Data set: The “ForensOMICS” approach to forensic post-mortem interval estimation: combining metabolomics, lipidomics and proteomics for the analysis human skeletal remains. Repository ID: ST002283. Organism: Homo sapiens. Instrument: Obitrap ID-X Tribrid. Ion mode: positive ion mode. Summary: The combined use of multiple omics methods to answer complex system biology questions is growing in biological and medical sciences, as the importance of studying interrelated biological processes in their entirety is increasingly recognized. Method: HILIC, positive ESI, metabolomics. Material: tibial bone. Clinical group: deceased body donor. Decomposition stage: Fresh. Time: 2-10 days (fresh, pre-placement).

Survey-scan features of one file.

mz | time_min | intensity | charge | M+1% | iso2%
134.117 | 7.17 | 1.9e5 | - | - | -
139.987 | 7.17 | 1.8e5 | - | - | -
775.984 | 7.17 | 1.3e5 | - | - | -
186.980 | 7.17 | 1.2e5 | - | - | -
410.787 | 7.17 | 1.1e5 | - | - | -
328.232 | 7.17 | 1.1e5 | - | - | -
427.814 | 7.17 | 1.1e5 | - | - | -
460.310 | 7.17 | 1.0e5 | - | - | -
416.285 | 7.17 | 1.0e5 | - | - | -
140.995 | 7.17 | 1.0e5 | - | - | -
369.176 | 7.17 | 8.5e4 | - | - | -
428.798 | 7.17 | 8.4e4 | - | - | -
488.821 | 7.17 | 8.0e4 | - | - | -
301.887 | 7.17 | 7.7e4 | - | - | -
578.411 | 7.17 | 6.9e4 | - | - | -
161.969 | 7.17 | 6.8e4 | - | - | -
141.983 | 7.17 | 6.6e4 | - | - | -
705.010 | 7.17 | 6.3e4 | - | - | -
217.154 | 7.17 | 6.2e4 | - | - | -
467.801 | 7.17 | 6.1e4 | - | - | -
510.825 | 7.17 | 6.0e4 | - | - | -
697.438 | 7.17 | 5.9e4 | - | - | -
308.887 | 7.17 | 5.7e4 | - | - | -
468.815 | 7.17 | 5.3e4 | - | - | -
659.313 | 7.17 | 4.9e4 | - | - | -
651.984 | 7.17 | 4.6e4 | - | - | -
880.613 | 7.17 | 4.5e4 | - | - | -
422.383 | 7.17 | 4.4e4 | - | - | -
145.954 | 7.17 | 4.2e4 | - | - | -
142.991 | 7.17 | 4.2e4 | - | - | -
822.571 | 7.17 | 4.0e4 | - | - | -
408.787 | 7.18 | 2.3e5 | - | - | -
182.984 | 7.18 | 1.4e5 | - | - | -
143.958 | 7.18 | 1.1e5 | - | - | -
426.798 | 7.18 | 8.9e4 | - | - | -
425.814 | 7.18 | 8.1e4 | - | - | -
124.086 | 7.18 | 7.9e4 | - | - | -
280.867 | 7.18 | 7.8e4 | - | - | -
299.888 | 7.18 | 6.6e4 | - | - | -
412.783 | 7.18 | 5.1e4 | - | - | -
302.207 | 7.18 | 4.5e4 | - | - | -
451.814 | 7.18 | 4.4e4 | - | - | -
128.950 | 7.18 | 4.4e4 | - | - | -
156.113 | 7.18 | 4.2e4 | - | - | -
204.966 | 7.18 | 4.0e4 | - | - | -
573.298 | 7.18 | 4.1e4 | - | - | -
186.956 | 7.20 | 4.4e4 | - | - | -
173.139 | 7.21 | 2.6e5 | - | - | -
521.771 | 7.21 | 2.4e5 | 1 | 20 | -
144.982 | 7.21 | 2.3e5 | - | - | -
173.460 | 7.21 | 1.3e5 | - | - | -
638.698 | 7.21 | 9.0e4 | - | - | -
425.214 | 7.21 | 9.0e4 | - | - | -
588.722 | 7.21 | 6.9e4 | - | - | -
519.776 | 7.21 | 6.3e4 | - | - | -
451.789 | 7.21 | 6.0e4 | - | - | -
589.758 | 7.21 | 5.6e4 | - | - | -
568.715 | 7.21 | 5.2e4 | - | - | -
585.742 | 7.21 | 5.0e4 | - | - | -
149.071 | 7.21 | 4.7e4 | - | - | -
196.144 | 7.23 | 1.1e5 | - | - | -
183.112 | 7.23 | 5.0e4 | - | - | -
499.250 | 7.24 | 4.9e4 | - | - | -
713.312 | 7.28 | 2.6e5 | 1 | 35 | -
646.407 | 7.28 | 5.4e4 | - | - | -
473.234 | 7.28 | 4.0e4 | - | - | -
181.025 | 7.29 | 7.7e4 | - | - | -
330.165 | 7.29 | 7.5e4 | - | - | -
270.108 | 7.30 | 8.5e4 | - | - | -
150.077 | 7.31 | 1.0e5 | - | - | -
309.116 | 7.31 | 4.5e4 | - | - | -
626.061 | 7.34 | 5.8e4 | - | - | -
880.613 | 7.34 | 5.3e4 | - | - | -
496.250 | 7.34 | 4.3e4 | - | - | -
572.231 | 7.35 | 5.9e4 | - | - | -
141.077 | 7.38 | 2.1e5 | - | - | -
173.103 | 7.38 | 7.6e4 | - | - | -
441.209 | 7.38 | 5.5e4 | - | - | -
199.144 | 7.39 | 7.5e4 | - | - | -
443.224 | 7.39 | 4.9e4 | - | - | -
424.219 | 7.39 | 4.2e4 | - | - | -
258.144 | 7.39 | 4.1e4 | - | - | -
115.086 | 7.40 | 1.6e5 | - | - | -
570.287 | 7.41 | 5.8e4 | - | - | -
366.202 | 7.41 | 4.6e4 | - | - | -
476.213 | 7.42 | 6.4e4 | - | - | -
313.150 | 7.42 | 5.6e4 | - | - | -
615.344 | 7.42 | 4.4e4 | - | - | -
129.102 | 7.43 | 2.9e5 | - | - | -
154.097 | 7.43 | 1.3e5 | - | - | -
506.391 | 7.43 | 4.7e4 | - | - | -
629.469 | 7.43 | 4.4e4 | - | - | -
685.650 | 7.43 | 4.0e4 | - | - | -
700.553 | 7.45 | 8.6e4 | - | - | -
385.244 | 7.45 | 5.1e4 | - | - | -
229.165 | 7.45 | 4.9e4 | - | - | -
274.273 | 7.45 | 4.2e4 | - | - | -
651.483 | 7.45 | 4.0e4 | - | - | -
123.055 | 7.46 | 5.5e4 | - | - | -
387.260 | 7.46 | 5.0e4 | - | - | -
695.435 | 7.47 | 4.8e4 | - | - | -
483.255 | 7.49 | 7.6e4 | - | - | -
123.055 | 7.50 | 2.0e5 | - | - | -
143.117 | 7.50 | 9.4e4 | - | - | -
270.192 | 7.50 | 7.0e4 | - | - | -
582.290 | 7.50 | 5.8e4 | - | - | -
680.761 | 7.52 | 4.2e4 | - | - | -
721.505 | 7.53 | 4.5e4 | - | - | -
118.086 | 7.54 | 2.0e5 | - | - | -
200.139 | 7.54 | 1.7e5 | - | - | -
483.375 | 7.54 | 1.0e5 | - | - | -
596.711 | 7.54 | 7.7e4 | - | - | -
592.752 | 7.54 | 7.2e4 | - | - | -
371.203 | 7.54 | 4.5e4 | - | - | -
469.240 | 7.54 | 4.3e4 | - | - | -
538.344 | 7.54 | 4.2e4 | - | - | -
607.456 | 7.54 | 4.0e4 | - | - | -
173.459 | 7.55 | 1.1e5 | - | - | -
274.150 | 7.56 | 1.1e5 | - | - | -
306.891 | 7.57 | 2.5e5 | - | - | -
140.995 | 7.57 | 1.4e5 | - | - | -
143.958 | 7.57 | 1.2e5 | - | - | -
427.814 | 7.57 | 1.1e5 | - | - | -
687.638 | 7.57 | 1.0e5 | - | - | -
301.887 | 7.57 | 9.7e4 | - | - | -
488.821 | 7.57 | 9.1e4 | - | - | -
410.787 | 7.57 | 8.4e4 | - | - | -
308.887 | 7.57 | 7.9e4 | - | - | -
280.867 | 7.57 | 7.5e4 | - | - | -
442.229 | 7.57 | 5.0e4 | - | - | -
429.809 | 7.57 | 4.6e4 | - | - | -
651.454 | 7.57 | 4.5e4 | - | - | -
533.841 | 7.57 | 4.1e4 | - | - | -
588.721 | 7.57 | 4.0e4 | - | - | -
321.893 | 7.57 | 4.0e4 | - | - | -
471.812 | 7.57 | 3.9e4 | - | - | -
285.191 | 7.59 | 6.4e4 | - | - | -
735.294 | 7.59 | 5.5e4 | - | - | -
244.176 | 7.60 | 4.3e4 | - | - | -
196.119 | 7.60 | 4.0e4 | - | - | -
157.108 | 7.61 | 7.9e4 | - | - | -
509.333 | 7.63 | 7.9e4 | - | - | -
363.213 | 7.63 | 7.8e4 | - | - | -
690.994 | 7.63 | 4.5e4 | - | - | -
126.055 | 7.64 | 2.9e5 | - | - | -
173.461 | 7.64 | 1.8e5 | - | - | -
428.798 | 7.64 | 6.7e4 | - | - | -
140.081 | 7.64 | 5.2e4 | - | - | -
174.038 | 7.64 | 5.0e4 | - | - | -
112.087 | 7.64 | 4.1e4 | - | - | -
145.133 | 7.66 | 5.3e4 | - | - | -
703.338 | 7.66 | 4.3e4 | - | - | -
372.259 | 7.69 | 1.1e5 | - | - | -
155.092 | 7.69 | 1.1e5 | - | - | -
284.171 | 7.69 | 1.0e5 | - | - | -
504.337 | 7.69 | 6.8e4 | - | - | -
901.622 | 7.69 | 6.5e4 | - | - | -
717.521 | 7.69 | 6.4e4 | 2 | 51 | -
541.272 | 7.69 | 4.7e4 | - | - | -
481.261 | 7.69 | 4.7e4 | - | - | -
924.137 | 7.69 | 4.2e4 | - | - | -
593.087 | 7.69 | 4.2e4 | - | - | -
393.209 | 7.69 | 4.1e4 | - | - | -
145.954 | 7.69 | 4.0e4 | - | - | -
662.312 | 7.69 | 4.0e4 | - | - | -
673.997 | 7.69 | 4.0e4 | - | - | -
625.727 | 7.69 | 4.0e4 | - | - | -
126.055 | 7.70 | 2.1e5 | - | - | -
270.192 | 7.70 | 4.0e4 | - | - | -
335.132 | 7.70 | 2.8e5 | 1 | 13 | -
406.169 | 7.70 | 2.4e5 | 1 | 19 | -
256.176 | 7.70 | 1.6e5 | 1 | 14 | -
367.161 | 7.70 | 1.3e5 | - | - | -
442.240 | 7.70 | 6.5e4 | - | - | -
296.123 | 7.70 | 5.9e4 | - | - | -
329.229 | 7.70 | 4.4e4 | - | - | -
371.204 | 7.71 | 2.0e5 | 1 | 22 | -
429.245 | 7.71 | 1.6e5 | 1 | 13 | -
129.102 | 7.72 | 7.2e4 | - | - | -
572.231 | 7.73 | 1.6e5 | 1 | 29 | -
595.307 | 7.73 | 9.9e4 | 1 | 40 | -
315.213 | 7.73 | 4.5e4 | - | - | -
594.213 | 7.73 | 4.2e4 | - | - | -
603.161 | 7.74 | 4.5e4 | - | - | -
688.433 | 7.74 | 4.2e4 | - | - | -
863.534 | 7.74 | 4.2e4 | - | - | -
118.086 | 7.76 | 2.2e5 | - | - | -
210.123 | 7.76 | 2.1e5 | 1 | 10 | -
173.462 | 7.76 | 6.2e4 | - | - | -
297.191 | 7.77 | 1.5e5 | 1 | 19 | -
328.161 | 7.77 | 5.6e4 | - | - | -
444.281 | 7.77 | 4.7e4 | - | - | -
131.117 | 7.83 | 7.1e4 | - | - | -
226.951 | 7.83 | 4.1e4 | - | - | -
118.086 | 7.85 | 2.2e5 | 1 | 5 | -
141.958 | 7.85 | 1.6e5 | - | - | -
182.985 | 7.85 | 1.0e5 | - | - | -
288.191 | 7.85 | 9.0e4 | - | - | -
173.459 | 7.85 | 6.6e4 | - | - | -
611.313 | 7.85 | 5.3e4 | - | - | -
